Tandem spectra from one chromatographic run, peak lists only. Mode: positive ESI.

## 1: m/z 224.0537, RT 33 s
mz=162.054, i=1000; mz=153.037, i=120; mz=163.057, i=93; mz=178.057, i=74; mz=207.044, i=74; mz=135.035, i=62; mz=209.980, i=58; mz=135.056, i=54; mz=206.041, i=53; mz=150.059, i=49; mz=151.084, i=49; mz=182.987, i=47; mz=182.951, i=45; mz=116.045, i=44; mz=177.982, i=44; mz=208.016, i=42; mz=144.044, i=40; mz=210.112, i=38

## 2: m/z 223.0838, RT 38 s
mz=162.053, i=1000; mz=178.086, i=120; mz=223.087, i=111; mz=173.126, i=68; mz=188.043, i=64; mz=153.027, i=57; mz=132.083, i=54; mz=165.968, i=52; mz=121.028, i=50; mz=177.104, i=50; mz=93.066, i=47; mz=135.039, i=47; mz=176.033, i=47; mz=190.964, i=43; mz=121.058, i=42; mz=164.030, i=38; mz=168.113, i=38; mz=176.067, i=38

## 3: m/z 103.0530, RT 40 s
mz=103.053, i=1000; mz=95.050, i=103; mz=77.038, i=74; mz=78.042, i=20; mz=90.948, i=14

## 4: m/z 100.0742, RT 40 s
mz=100.074, i=1000; mz=82.063, i=145; mz=84.555, i=109

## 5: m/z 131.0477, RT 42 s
mz=103.053, i=1000; mz=86.098, i=313; mz=131.047, i=239; mz=104.058, i=48; mz=116.985, i=42; mz=97.010, i=39; mz=121.963, i=30; mz=90.091, i=27; mz=113.960, i=27; mz=122.022, i=27; mz=113.084, i=24

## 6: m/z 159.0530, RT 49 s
mz=100.075, i=1000; mz=140.068, i=137; mz=113.966, i=110; mz=86.061, i=101; mz=125.000, i=93; mz=128.946, i=93; mz=142.117, i=77; mz=97.963, i=68; mz=139.043, i=68; mz=113.106, i=66; mz=114.969, i=66; mz=140.965, i=63; mz=117.933, i=60; mz=101.047, i=58; mz=106.992, i=52

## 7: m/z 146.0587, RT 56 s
mz=146.060, i=1000; mz=128.050, i=329; mz=131.960, i=102; mz=98.986, i=95; mz=84.961, i=77; mz=129.077, i=75; mz=121.970, i=73; mz=125.023, i=73; mz=135.050, i=50; mz=99.043, i=48; mz=122.016, i=48; mz=100.106, i=41

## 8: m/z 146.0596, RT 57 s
mz=146.058, i=1000; mz=128.046, i=125; mz=100.109, i=113; mz=118.946, i=77; mz=119.064, i=77; mz=129.053, i=60; mz=121.964, i=58; mz=118.060, i=55; mz=98.986, i=48; mz=133.955, i=46; mz=108.019, i=43

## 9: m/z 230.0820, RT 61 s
mz=185.026, i=1000; mz=125.005, i=459; mz=230.084, i=293; mz=186.029, i=125; mz=193.096, i=48; mz=225.030, i=44; mz=161.098, i=43; mz=150.034, i=42; mz=183.079, i=40; mz=95.059, i=39; mz=172.951, i=35; mz=114.083, i=34; mz=223.907, i=33; mz=111.039, i=31; mz=154.946, i=31; mz=210.990, i=31; mz=139.024, i=29; mz=185.966, i=29

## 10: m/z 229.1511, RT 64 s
mz=185.027, i=1000; mz=125.006, i=426; mz=186.028, i=129; mz=184.123, i=109; mz=80.949, i=91; mz=139.021, i=86; mz=111.039, i=66; mz=177.987, i=66; mz=126.998, i=54; mz=189.933, i=54; mz=90.948, i=51

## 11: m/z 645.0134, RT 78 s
mz=645.006, i=1000; mz=301.865, i=654; mz=642.445, i=654; mz=386.298, i=634; mz=581.952, i=558; mz=444.534, i=519; mz=204.083, i=461; mz=496.898, i=461; mz=450.881, i=442; mz=602.014, i=442; mz=314.052, i=423; mz=352.865, i=423; mz=380.875, i=404; mz=579.303, i=404; mz=418.885, i=385; mz=523.088, i=346; mz=567.604, i=346; mz=490.792, i=327

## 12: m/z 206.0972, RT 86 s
mz=188.069, i=1000; mz=146.058, i=323; mz=189.073, i=143; mz=132.082, i=111; mz=144.081, i=80; mz=159.093, i=68; mz=170.060, i=66; mz=118.063, i=54; mz=142.061, i=48; mz=121.102, i=34; mz=149.123, i=31; mz=176.984, i=31; mz=145.088, i=29; mz=130.059, i=27; mz=115.052, i=22; mz=135.113, i=22; mz=172.064, i=21

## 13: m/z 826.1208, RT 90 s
mz=622.026, i=1000; mz=188.068, i=659; mz=205.096, i=405; mz=747.027, i=136; mz=623.033, i=127; mz=189.069, i=103; mz=524.089, i=103; mz=269.941, i=100; mz=750.139, i=100; mz=730.997, i=94; mz=117.069, i=91; mz=558.021, i=91; mz=577.993, i=88; mz=334.878, i=85; mz=757.883, i=82; mz=292.911, i=79; mz=614.550, i=79; mz=373.993, i=76

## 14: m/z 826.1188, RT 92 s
mz=622.031, i=1000; mz=205.097, i=271; mz=623.030, i=252; mz=188.069, i=222; mz=206.103, i=114; mz=622.097, i=97; mz=710.931, i=76; mz=592.058, i=72; mz=661.562, i=61; mz=170.063, i=57; mz=225.929, i=55; mz=598.514, i=55; mz=228.913, i=53; mz=540.013, i=51; mz=542.530, i=49; mz=710.312, i=49; mz=720.473, i=49; mz=202.096, i=47

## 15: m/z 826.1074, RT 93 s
mz=622.028, i=1000; mz=188.071, i=455; mz=205.093, i=255; mz=146.062, i=249; mz=623.031, i=229; mz=189.075, i=199; mz=212.915, i=150; mz=540.998, i=147; mz=540.007, i=144; mz=746.990, i=135; mz=616.888, i=109; mz=621.967, i=103; mz=494.030, i=94; mz=481.961, i=91; mz=455.997, i=82; mz=610.800, i=79; mz=577.943, i=73; mz=695.793, i=73

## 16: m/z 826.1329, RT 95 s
mz=622.025, i=1000; mz=205.098, i=227; mz=623.031, i=179; mz=188.070, i=128; mz=206.097, i=110; mz=540.011, i=104; mz=357.896, i=88; mz=229.920, i=83; mz=413.969, i=80; mz=684.980, i=78; mz=574.098, i=75; mz=157.093, i=72; mz=116.062, i=64; mz=144.075, i=64; mz=226.979, i=64; mz=731.912, i=61; mz=354.938, i=59; mz=393.945, i=59

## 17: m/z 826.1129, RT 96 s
mz=622.029, i=1000; mz=205.098, i=255; mz=189.075, i=195; mz=623.049, i=152; mz=188.066, i=132; mz=741.934, i=129; mz=331.954, i=126; mz=201.070, i=113; mz=415.959, i=106; mz=602.023, i=103; mz=622.974, i=103; mz=228.913, i=99; mz=534.972, i=99; mz=355.078, i=96; mz=521.682, i=86; mz=762.351, i=86; mz=737.789, i=83; mz=808.053, i=83

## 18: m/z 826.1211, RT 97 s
mz=622.029, i=1000; mz=188.072, i=268; mz=205.096, i=244; mz=623.028, i=191; mz=393.979, i=106; mz=142.072, i=98; mz=661.554, i=96; mz=737.856, i=93; mz=268.925, i=90; mz=531.884, i=90; mz=452.996, i=88; mz=625.487, i=85; mz=685.001, i=82; mz=736.872, i=80; mz=626.681, i=77; mz=218.009, i=74; mz=247.923, i=72; mz=316.945, i=72

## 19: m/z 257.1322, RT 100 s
mz=86.059, i=1000; mz=257.133, i=377; mz=212.071, i=375; mz=213.085, i=198; mz=239.040, i=95; mz=181.915, i=82; mz=229.890, i=74; mz=241.097, i=74; mz=210.118, i=71; mz=214.041, i=69; mz=168.976, i=63; mz=240.053, i=63; mz=107.877, i=58; mz=127.011, i=58; mz=135.114, i=58; mz=220.114, i=58; mz=194.082, i=55; mz=234.953, i=55

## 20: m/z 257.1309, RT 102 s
mz=86.059, i=1000; mz=212.074, i=524; mz=239.147, i=125; mz=195.004, i=113; mz=257.132, i=110; mz=149.011, i=101; mz=250.066, i=96; mz=87.061, i=84; mz=149.098, i=75; mz=161.970, i=70; mz=192.956, i=70; mz=194.968, i=58; mz=139.085, i=55; mz=241.100, i=49

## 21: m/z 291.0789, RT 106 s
mz=289.090, i=1000; mz=132.066, i=106; mz=231.083, i=88; mz=285.295, i=49; mz=288.772, i=49; mz=189.046, i=45; mz=189.919, i=45; mz=177.043, i=43; mz=273.982, i=43; mz=229.058, i=40; mz=207.045, i=38; mz=222.076, i=38; mz=146.027, i=37; mz=193.954, i=37; mz=232.093, i=37; mz=265.116, i=37; mz=174.060, i=32; mz=232.072, i=32

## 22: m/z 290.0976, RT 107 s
mz=231.084, i=1000; mz=232.091, i=421; mz=156.086, i=302; mz=225.113, i=286; mz=221.076, i=230; mz=118.999, i=222; mz=162.965, i=222; mz=174.067, i=222; mz=164.038, i=206; mz=116.054, i=190; mz=177.039, i=183; mz=265.093, i=183; mz=242.003, i=175; mz=212.014, i=151; mz=280.799, i=151; mz=155.884, i=143; mz=263.018, i=143; mz=115.000, i=135

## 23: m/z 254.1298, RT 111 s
mz=103.037, i=1000; mz=89.058, i=724; mz=133.086, i=600; mz=207.122, i=562; mz=239.148, i=521; mz=121.087, i=448; mz=131.069, i=411; mz=147.062, i=221; mz=87.043, i=184; mz=235.114, i=175; mz=195.122, i=137; mz=151.095, i=89; mz=177.109, i=86; mz=90.059, i=72; mz=103.074, i=69; mz=163.100, i=63; mz=75.041, i=48; mz=163.074, i=45

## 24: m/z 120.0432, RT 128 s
mz=120.044, i=1000; mz=92.047, i=195; mz=79.979, i=47; mz=80.032, i=47

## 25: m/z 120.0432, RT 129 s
mz=120.042, i=1000; mz=92.048, i=226; mz=78.984, i=119; mz=96.992, i=71; mz=113.957, i=64; mz=111.965, i=48

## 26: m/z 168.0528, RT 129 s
mz=168.054, i=1000; mz=84.957, i=334; mz=125.988, i=186; mz=139.049, i=180; mz=164.032, i=120; mz=147.035, i=91; mz=108.044, i=89; mz=155.957, i=86; mz=149.975, i=83; mz=126.040, i=74; mz=145.975, i=74; mz=121.988, i=69; mz=139.077, i=46

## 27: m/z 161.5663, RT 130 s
mz=148.056, i=1000; mz=139.053, i=974; mz=100.991, i=717; mz=145.017, i=632; mz=82.021, i=230; mz=105.916, i=224; mz=113.035, i=204; mz=117.037, i=204; mz=126.044, i=178; mz=137.016, i=171; mz=116.964, i=165; mz=115.055, i=132

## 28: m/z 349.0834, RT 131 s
mz=349.084, i=1000; mz=221.071, i=120; mz=293.067, i=118; mz=227.200, i=96; mz=133.015, i=93; mz=249.041, i=73; mz=177.042, i=65; mz=110.104, i=61; mz=291.075, i=59; mz=282.088, i=56; mz=134.972, i=53; mz=321.122, i=53; mz=280.991, i=48; mz=178.997, i=45; mz=205.006, i=45; mz=323.687, i=45; mz=347.143, i=45; mz=161.014, i=41

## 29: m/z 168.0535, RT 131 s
mz=168.054, i=1000; mz=139.052, i=269; mz=126.044, i=191; mz=148.056, i=84; mz=146.041, i=63; mz=133.029, i=61; mz=113.035, i=57; mz=163.028, i=57; mz=84.958, i=45; mz=117.038, i=41; mz=88.992, i=28; mz=114.968, i=27; mz=127.959, i=25; mz=155.048, i=25; mz=119.000, i=23; mz=125.981, i=22; mz=157.019, i=22; mz=100.987, i=22

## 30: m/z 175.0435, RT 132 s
mz=175.043, i=1000; mz=146.041, i=324; mz=155.046, i=163; mz=133.034, i=157; mz=126.043, i=97; mz=107.015, i=66; mz=142.043, i=54; mz=159.030, i=54; mz=113.036, i=37; mz=114.970, i=32; mz=90.053, i=30

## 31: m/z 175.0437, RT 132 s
mz=175.043, i=1000; mz=146.041, i=497; mz=155.047, i=121; mz=126.043, i=59; mz=118.083, i=54; mz=157.014, i=45; mz=132.045, i=42; mz=91.003, i=38; mz=133.031, i=37; mz=117.043, i=35; mz=95.023, i=34; mz=102.013, i=28; mz=124.023, i=27; mz=104.031, i=26; mz=135.048, i=26; mz=125.984, i=23; mz=151.938, i=23; mz=139.991, i=22

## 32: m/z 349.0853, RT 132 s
mz=349.083, i=1000; mz=203.060, i=154; mz=221.069, i=145; mz=177.043, i=144; mz=189.042, i=99; mz=159.031, i=90; mz=291.073, i=89; mz=115.006, i=52; mz=217.045, i=41; mz=145.025, i=40; mz=226.255, i=39; mz=253.096, i=39; mz=233.071, i=38; mz=247.937, i=34; mz=125.003, i=33; mz=309.103, i=32; mz=305.097, i=30; mz=218.068, i=29

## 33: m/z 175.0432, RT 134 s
mz=175.043, i=1000; mz=146.040, i=332; mz=133.034, i=161; mz=155.045, i=148; mz=150.945, i=56; mz=77.004, i=52; mz=120.028, i=49; mz=128.107, i=49; mz=173.080, i=49; mz=133.923, i=47; mz=116.933, i=45; mz=83.047, i=43

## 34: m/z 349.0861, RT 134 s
mz=349.086, i=1000; mz=203.058, i=150; mz=159.030, i=108; mz=221.065, i=97; mz=171.033, i=95; mz=347.156, i=80; mz=233.077, i=75; mz=293.130, i=75; mz=247.036, i=69; mz=321.112, i=68; mz=230.133, i=66; mz=239.079, i=62; mz=291.070, i=62; mz=217.050, i=60; mz=248.088, i=60; mz=301.043, i=60; mz=133.002, i=59; mz=189.036, i=57

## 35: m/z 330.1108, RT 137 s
mz=123.078, i=1000; mz=122.070, i=600; mz=330.114, i=507; mz=253.111, i=383; mz=137.081, i=353; mz=124.081, i=300; mz=110.070, i=243; mz=139.095, i=237; mz=177.112, i=179; mz=254.108, i=165; mz=266.025, i=146; mz=186.149, i=141; mz=167.091, i=135; mz=269.086, i=127; mz=221.121, i=124; mz=249.134, i=121; mz=222.145, i=119; mz=163.092, i=116

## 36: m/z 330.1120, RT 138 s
mz=123.078, i=1000; mz=330.113, i=530; mz=253.110, i=519; mz=122.072, i=402; mz=110.071, i=391; mz=221.140, i=262; mz=139.099, i=257; mz=219.125, i=251; mz=115.018, i=238; mz=137.082, i=213; mz=134.068, i=194; mz=124.085, i=169; mz=254.110, i=164; mz=103.038, i=137; mz=170.071, i=137; mz=220.124, i=134; mz=240.110, i=120; mz=167.094, i=109

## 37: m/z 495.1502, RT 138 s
mz=495.148, i=1000; mz=389.166, i=112; mz=464.008, i=102; mz=243.125, i=94; mz=459.114, i=94; mz=203.015, i=88; mz=227.062, i=88; mz=224.012, i=86; mz=375.225, i=86; mz=313.008, i=72; mz=477.037, i=67; mz=155.089, i=64; mz=339.105, i=64; mz=375.262, i=64; mz=376.206, i=64; mz=233.229, i=61; mz=250.038, i=61; mz=185.122, i=59

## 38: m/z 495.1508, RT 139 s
mz=495.148, i=1000; mz=375.201, i=192; mz=382.191, i=98; mz=431.183, i=98; mz=269.996, i=96; mz=108.056, i=93; mz=347.063, i=93; mz=400.052, i=88; mz=205.111, i=83; mz=265.109, i=75; mz=334.879, i=75; mz=394.793, i=75; mz=269.053, i=73; mz=314.172, i=73; mz=493.211, i=70; mz=434.520, i=65; mz=405.087, i=60; mz=201.997, i=57

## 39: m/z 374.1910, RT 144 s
mz=103.038, i=1000; mz=319.135, i=844; mz=355.159, i=490; mz=309.152, i=337; mz=279.144, i=228; mz=235.118, i=210; mz=147.065, i=208; mz=191.090, i=168; mz=372.188, i=123; mz=133.085, i=113; mz=356.160, i=86; mz=103.074, i=82; mz=207.121, i=81; mz=310.158, i=75; mz=89.058, i=73; mz=131.070, i=68; mz=87.043, i=65; mz=121.084, i=49

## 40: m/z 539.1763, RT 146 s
mz=539.170, i=1000; mz=419.223, i=99; mz=537.251, i=96; mz=537.160, i=94; mz=537.207, i=79; mz=456.294, i=70; mz=276.215, i=64; mz=163.092, i=63; mz=365.830, i=63; mz=476.197, i=63; mz=375.211, i=61; mz=140.067, i=59; mz=175.083, i=59; mz=482.947, i=59; mz=120.078, i=53; mz=536.416, i=53; mz=129.067, i=52; mz=310.123, i=52

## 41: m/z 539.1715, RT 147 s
mz=539.176, i=1000; mz=254.109, i=104; mz=382.071, i=78; mz=197.055, i=65; mz=145.019, i=62; mz=279.085, i=60; mz=327.113, i=58; mz=260.861, i=56; mz=270.122, i=56; mz=117.895, i=55; mz=177.054, i=55; mz=195.059, i=55; mz=366.023, i=49; mz=302.131, i=48; mz=477.461, i=46; mz=359.164, i=44; mz=260.102, i=42; mz=329.162, i=42

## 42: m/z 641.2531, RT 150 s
mz=371.227, i=1000; mz=133.085, i=201; mz=372.231, i=159; mz=89.058, i=159; mz=156.011, i=134; mz=271.032, i=113; mz=177.112, i=97; mz=373.231, i=32; mz=221.140, i=27; mz=265.160, i=21

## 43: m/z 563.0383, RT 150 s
mz=293.013, i=1000; mz=294.018, i=197; mz=481.260, i=174; mz=295.008, i=97; mz=156.010, i=68; mz=561.203, i=49; mz=345.830, i=48; mz=359.181, i=47; mz=79.017, i=41; mz=344.994, i=40; mz=441.217, i=38; mz=259.138, i=36; mz=283.007, i=36; mz=303.159, i=36; mz=409.094, i=36; mz=516.229, i=36; mz=543.081, i=36; mz=546.219, i=34

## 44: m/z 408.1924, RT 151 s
mz=408.192, i=1000; mz=349.183, i=533; mz=350.185, i=96

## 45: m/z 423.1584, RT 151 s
mz=421.168, i=1000; mz=423.160, i=271; mz=363.163, i=197; mz=305.156, i=42

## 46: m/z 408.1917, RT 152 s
mz=408.192, i=1000; mz=349.183, i=506; mz=350.187, i=100

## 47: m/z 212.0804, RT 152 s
mz=212.082, i=1000; mz=183.077, i=358; mz=161.064, i=305; mz=139.051, i=152; mz=146.040, i=76; mz=147.119, i=76; mz=126.043, i=48; mz=193.123, i=45; mz=174.068, i=40; mz=190.072, i=40; mz=117.036, i=38; mz=177.039, i=36; mz=151.035, i=35; mz=195.059, i=34; mz=130.045, i=33; mz=155.043, i=30; mz=173.073, i=30; mz=151.072, i=29

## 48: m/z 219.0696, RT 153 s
mz=219.069, i=1000; mz=190.067, i=349; mz=168.056, i=308; mz=161.065, i=229; mz=146.041, i=148; mz=139.051, i=93; mz=126.043, i=91; mz=181.061, i=87; mz=148.058, i=76; mz=117.036, i=65; mz=155.045, i=62; mz=159.044, i=55; mz=133.031, i=51; mz=163.028, i=42; mz=145.020, i=40; mz=195.056, i=34; mz=111.020, i=31; mz=203.060, i=28

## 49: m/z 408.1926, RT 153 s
mz=408.192, i=1000; mz=349.182, i=583; mz=350.186, i=57

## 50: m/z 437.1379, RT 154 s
mz=437.138, i=1000; mz=379.126, i=179; mz=159.031, i=50; mz=203.058, i=47; mz=321.117, i=38; mz=233.063, i=32; mz=251.079, i=29; mz=277.095, i=29; mz=435.237, i=27; mz=259.082, i=19; mz=207.044, i=18; mz=228.078, i=17; mz=273.112, i=16; mz=221.068, i=15; mz=306.165, i=14; mz=117.000, i=13; mz=164.066, i=13; mz=313.080, i=13

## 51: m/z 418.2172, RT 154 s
mz=103.038, i=1000; mz=363.163, i=962; mz=399.186, i=533; mz=416.213, i=357; mz=353.180, i=354; mz=191.091, i=264; mz=147.065, i=219; mz=235.118, i=204; mz=305.156, i=133; mz=400.189, i=123; mz=279.143, i=115; mz=133.085, i=107; mz=103.074, i=101; mz=104.042, i=90; mz=323.171, i=85; mz=89.059, i=68; mz=163.096, i=67; mz=131.069, i=60

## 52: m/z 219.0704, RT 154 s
mz=219.069, i=1000; mz=168.052, i=265; mz=190.070, i=178; mz=146.040, i=156; mz=161.063, i=123; mz=145.014, i=72; mz=126.044, i=70; mz=181.063, i=65; mz=139.055, i=64; mz=159.035, i=60; mz=96.998, i=51; mz=148.059, i=51; mz=133.032, i=46; mz=155.051, i=45; mz=117.038, i=39; mz=199.956, i=39; mz=108.035, i=37; mz=121.027, i=37

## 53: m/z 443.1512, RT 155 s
mz=443.149, i=1000; mz=385.147, i=270; mz=441.173, i=85; mz=386.145, i=76; mz=233.049, i=71; mz=437.863, i=69; mz=198.009, i=67; mz=261.108, i=64; mz=189.066, i=60; mz=377.149, i=60; mz=347.279, i=59; mz=352.841, i=59; mz=353.182, i=59; mz=419.153, i=59; mz=341.966, i=55; mz=342.132, i=55; mz=204.123, i=53; mz=392.139, i=53

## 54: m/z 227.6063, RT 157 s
mz=205.091, i=1000; mz=189.045, i=605; mz=161.063, i=464; mz=145.016, i=419; mz=207.053, i=318; mz=163.026, i=290; mz=183.078, i=290; mz=117.039, i=108; mz=89.058, i=98; mz=174.072, i=87; mz=139.050, i=81; mz=187.023, i=69; mz=181.043, i=66; mz=83.086, i=53; mz=147.047, i=53; mz=131.085, i=52; mz=171.034, i=51; mz=82.064, i=49

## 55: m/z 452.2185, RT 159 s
mz=452.218, i=1000; mz=393.210, i=627; mz=394.212, i=114; mz=395.216, i=25

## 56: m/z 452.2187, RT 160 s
mz=452.218, i=1000; mz=393.210, i=555; mz=394.213, i=109; mz=349.185, i=25

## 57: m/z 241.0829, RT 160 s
mz=241.083, i=1000; mz=168.055, i=226; mz=161.064, i=151; mz=146.040, i=132; mz=212.079, i=131; mz=190.067, i=118; mz=139.051, i=115; mz=203.076, i=98; mz=183.078, i=65; mz=181.060, i=51; mz=137.037, i=49; mz=189.045, i=44; mz=207.053, i=40; mz=159.049, i=37; mz=130.047, i=36; mz=103.037, i=30; mz=218.081, i=29; mz=163.028, i=26

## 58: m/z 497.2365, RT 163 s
mz=497.236, i=1000; mz=495.242, i=120; mz=407.191, i=15; mz=437.235, i=13; mz=285.163, i=12; mz=373.176, i=11; mz=159.035, i=11; mz=334.144, i=11; mz=298.960, i=10; mz=151.039, i=10; mz=336.199, i=9; mz=441.130, i=9; mz=249.122, i=9; mz=289.039, i=9; mz=316.283, i=9; mz=349.134, i=9; mz=379.845, i=9; mz=86.060, i=9

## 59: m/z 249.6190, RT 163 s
mz=227.103, i=1000; mz=233.069, i=388; mz=189.043, i=347; mz=205.093, i=328; mz=183.076, i=247; mz=145.016, i=231; mz=207.052, i=226; mz=161.063, i=219; mz=163.027, i=171; mz=196.083, i=140; mz=139.051, i=103; mz=126.043, i=85; mz=218.100, i=76; mz=231.050, i=64; mz=128.034, i=52; mz=100.989, i=49; mz=181.044, i=49; mz=208.060, i=49

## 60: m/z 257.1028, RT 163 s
mz=257.106, i=1000; mz=138.031, i=463; mz=204.073, i=406; mz=116.960, i=303; mz=205.013, i=268; mz=182.056, i=249; mz=249.039, i=240; mz=89.056, i=208; mz=147.040, i=172; mz=160.984, i=147; mz=140.032, i=121; mz=161.064, i=118; mz=203.074, i=112; mz=231.092, i=109; mz=115.004, i=105; mz=159.051, i=105; mz=205.093, i=102; mz=224.060, i=102

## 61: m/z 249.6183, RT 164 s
mz=227.104, i=1000; mz=233.068, i=448; mz=161.063, i=434; mz=189.043, i=282; mz=205.092, i=247; mz=207.054, i=230; mz=183.076, i=175; mz=163.027, i=172; mz=139.052, i=150; mz=172.961, i=104; mz=226.776, i=100; mz=240.104, i=97; mz=228.191, i=81; mz=196.089, i=74; mz=220.977, i=72; mz=181.040, i=66; mz=138.046, i=64; mz=218.104, i=57

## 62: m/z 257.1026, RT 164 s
mz=257.102, i=1000; mz=161.063, i=583; mz=205.090, i=575; mz=227.106, i=564; mz=146.039, i=264; mz=183.079, i=258; mz=205.014, i=211; mz=204.072, i=203; mz=203.075, i=197; mz=168.052, i=194; mz=181.062, i=194; mz=251.077, i=192; mz=189.042, i=189; mz=145.015, i=181; mz=233.064, i=164; mz=234.084, i=161; mz=138.034, i=153; mz=207.055, i=142

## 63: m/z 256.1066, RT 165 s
mz=256.107, i=1000; mz=205.091, i=300; mz=161.065, i=232; mz=227.104, i=207; mz=174.074, i=156; mz=233.068, i=134; mz=168.053, i=132; mz=139.050, i=120; mz=183.079, i=114; mz=146.042, i=106; mz=159.047, i=99; mz=181.058, i=81; mz=207.051, i=73; mz=163.022, i=71; mz=235.077, i=70; mz=196.086, i=69; mz=148.056, i=65; mz=89.058, i=61

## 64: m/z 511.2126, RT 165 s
mz=509.220, i=1000; mz=511.215, i=214; mz=451.215, i=159; mz=393.210, i=39; mz=452.220, i=27

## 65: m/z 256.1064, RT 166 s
mz=256.108, i=1000; mz=161.068, i=288; mz=168.052, i=214; mz=205.090, i=200; mz=183.080, i=170; mz=146.039, i=168; mz=227.101, i=164; mz=139.052, i=118; mz=233.069, i=118; mz=195.093, i=116; mz=147.058, i=94; mz=145.018, i=81; mz=207.058, i=67; mz=234.095, i=67; mz=190.068, i=65; mz=226.976, i=65; mz=130.046, i=63; mz=225.087, i=63

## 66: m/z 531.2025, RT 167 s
mz=531.202, i=1000; mz=473.197, i=350; mz=474.201, i=134; mz=528.292, i=108; mz=511.191, i=41; mz=371.172, i=29; mz=528.232, i=26; mz=406.208, i=25; mz=527.296, i=24; mz=237.143, i=22; mz=485.185, i=19; mz=512.194, i=19; mz=482.728, i=18; mz=207.045, i=18; mz=231.046, i=18; mz=133.084, i=17; mz=205.017, i=17; mz=239.039, i=17

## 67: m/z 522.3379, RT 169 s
mz=503.306, i=1000; mz=520.332, i=861; mz=133.085, i=515; mz=89.059, i=464; mz=504.308, i=221; mz=177.111, i=198; mz=221.137, i=73; mz=505.310, i=50; mz=87.043, i=43; mz=265.165, i=42; mz=522.338, i=41; mz=459.279, i=33; mz=309.190, i=32; mz=90.062, i=32; mz=134.089, i=25; mz=271.132, i=24; mz=131.069, i=21; mz=178.115, i=20

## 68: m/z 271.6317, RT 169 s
mz=249.116, i=1000; mz=233.069, i=410; mz=161.062, i=404; mz=251.078, i=383; mz=189.042, i=340; mz=207.053, i=315; mz=183.078, i=291; mz=145.016, i=242; mz=227.104, i=226; mz=174.073, i=190; mz=196.085, i=156; mz=205.089, i=153; mz=163.031, i=136; mz=139.048, i=126; mz=218.094, i=122; mz=215.057, i=111; mz=152.058, i=101; mz=234.070, i=91

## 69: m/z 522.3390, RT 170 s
mz=503.305, i=1000; mz=520.332, i=830; mz=133.085, i=571; mz=89.059, i=462; mz=177.111, i=239; mz=504.307, i=200; mz=221.136, i=64; mz=505.314, i=52; mz=522.332, i=50; mz=134.088, i=43; mz=459.277, i=38; mz=87.043, i=37; mz=265.165, i=33; mz=131.069, i=30; mz=309.192, i=28; mz=353.217, i=22; mz=90.063, i=22; mz=415.255, i=21

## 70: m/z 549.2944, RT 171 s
mz=495.241, i=1000; mz=103.038, i=909; mz=531.264, i=503; mz=437.236, i=368; mz=549.293, i=303; mz=147.064, i=192; mz=235.116, i=153; mz=191.090, i=150; mz=485.256, i=124; mz=532.265, i=113; mz=133.084, i=109; mz=89.058, i=107; mz=87.042, i=79; mz=103.074, i=78; mz=323.171, i=67; mz=131.069, i=63; mz=496.242, i=60; mz=279.143, i=55

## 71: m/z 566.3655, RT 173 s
mz=564.359, i=1000; mz=547.332, i=700; mz=89.059, i=439; mz=133.085, i=406; mz=548.336, i=162; mz=177.112, i=157; mz=566.363, i=61; mz=549.341, i=48; mz=221.138, i=40; mz=87.043, i=38; mz=265.163, i=32; mz=134.088, i=32; mz=309.189, i=27

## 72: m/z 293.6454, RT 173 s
mz=271.130, i=1000; mz=233.069, i=914; mz=189.044, i=657; mz=249.119, i=631; mz=277.098, i=417; mz=207.055, i=380; mz=145.017, i=351; mz=196.083, i=286; mz=251.078, i=255; mz=139.051, i=215; mz=205.091, i=209; mz=174.073, i=183; mz=152.058, i=159; mz=218.096, i=151; mz=183.079, i=143; mz=225.065, i=128; mz=161.062, i=126; mz=227.103, i=111

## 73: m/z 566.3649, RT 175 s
mz=564.359, i=1000; mz=547.332, i=676; mz=133.085, i=428; mz=89.059, i=389; mz=548.338, i=193; mz=177.112, i=141; mz=549.338, i=73; mz=566.366, i=59; mz=221.138, i=51; mz=265.165, i=46; mz=87.042, i=43; mz=131.070, i=34; mz=134.090, i=28; mz=309.186, i=26

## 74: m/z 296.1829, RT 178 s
mz=89.059, i=1000; mz=133.086, i=952; mz=177.112, i=446; mz=124.078, i=267; mz=102.066, i=204; mz=80.054, i=188; mz=155.100, i=152; mz=221.136, i=148; mz=199.124, i=115; mz=136.071, i=100; mz=265.162, i=97; mz=90.062, i=96; mz=146.091, i=86; mz=91.064, i=71; mz=134.087, i=70; mz=87.043, i=57; mz=135.122, i=57; mz=178.113, i=57

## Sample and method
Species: Homo sapiens
MS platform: maXis
Study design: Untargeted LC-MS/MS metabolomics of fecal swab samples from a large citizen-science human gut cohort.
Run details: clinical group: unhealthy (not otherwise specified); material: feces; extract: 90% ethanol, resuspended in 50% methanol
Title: AmericanGut3K dataset
Repository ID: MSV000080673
